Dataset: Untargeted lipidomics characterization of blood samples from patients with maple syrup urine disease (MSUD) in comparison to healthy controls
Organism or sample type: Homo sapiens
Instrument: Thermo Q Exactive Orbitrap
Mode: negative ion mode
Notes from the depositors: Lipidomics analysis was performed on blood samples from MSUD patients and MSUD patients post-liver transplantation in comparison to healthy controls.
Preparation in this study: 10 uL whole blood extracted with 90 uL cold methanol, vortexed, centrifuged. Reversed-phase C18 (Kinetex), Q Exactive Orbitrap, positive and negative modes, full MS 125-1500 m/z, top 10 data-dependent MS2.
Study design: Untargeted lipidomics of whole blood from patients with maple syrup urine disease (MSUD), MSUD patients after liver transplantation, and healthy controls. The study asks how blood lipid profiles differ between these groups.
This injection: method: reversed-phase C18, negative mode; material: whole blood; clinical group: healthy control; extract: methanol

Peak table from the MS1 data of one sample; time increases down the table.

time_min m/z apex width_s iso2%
0.95 264.1718 1.0e4 8 -
0.95 198.0959 9.2e3 9 -
0.96 144.0484 1.1e4 14 -
0.96 251.1512 8.3e3 4 -
0.96 158.8921 8.3e3 4 -
0.96 251.1402 7.3e3 6 -
0.96 214.0982 6.9e3 2 -
0.96 184.1165 6.8e3 3 -
0.96 149.0345 6.7e3 4 -
0.97 313.2388 2.6e4 12 -
0.97 197.1540 2.6e4 6 -
0.97 202.0287 2.3e4 18 -
0.97 191.9830 1.7e4 79 -
0.97 327.2183 1.1e4 4 -
0.97 253.1559 7.3e3 11 -
0.97 130.0578 6.1e3 6 -
0.97 323.2230 6.8e3 4 -
0.98 309.2074 1.4e4 10 -
0.98 132.9222 8.8e3 23 -
0.98 136.0755 7.9e3 13 -
0.99 210.1132 6.7e3 6 -
0.99 335.2231 9.3e3 7 -
1.00 255.0879 2.0e4 14 -
1.00 215.1035 7.4e3 3 -
1.01 224.0274 8.3e4 8 -
1.01 240.0583 5.9e4 8 -
1.01 202.0720 7.3e3 9 -
1.01 305.1617 6.6e3 2 -
1.01 159.0765 6.7e3 6 -
1.02 511.1830 9.7e3 11 -
1.02 196.0973 7.8e3 13 -
1.02 225.1357 6.6e3 11 -
1.02 199.1447 6.3e3 3 -
1.03 337.2385 1.4e4 20 -
1.03 225.0318 8.0e3 3 -
1.03 451.3069 1.8e4 4 -
1.03 146.0349 8.0e3 3 -
1.03 140.0341 7.9e3 4 -
1.03 163.0504 7.4e3 6 -
1.04 594.3419 1.6e4 5 -
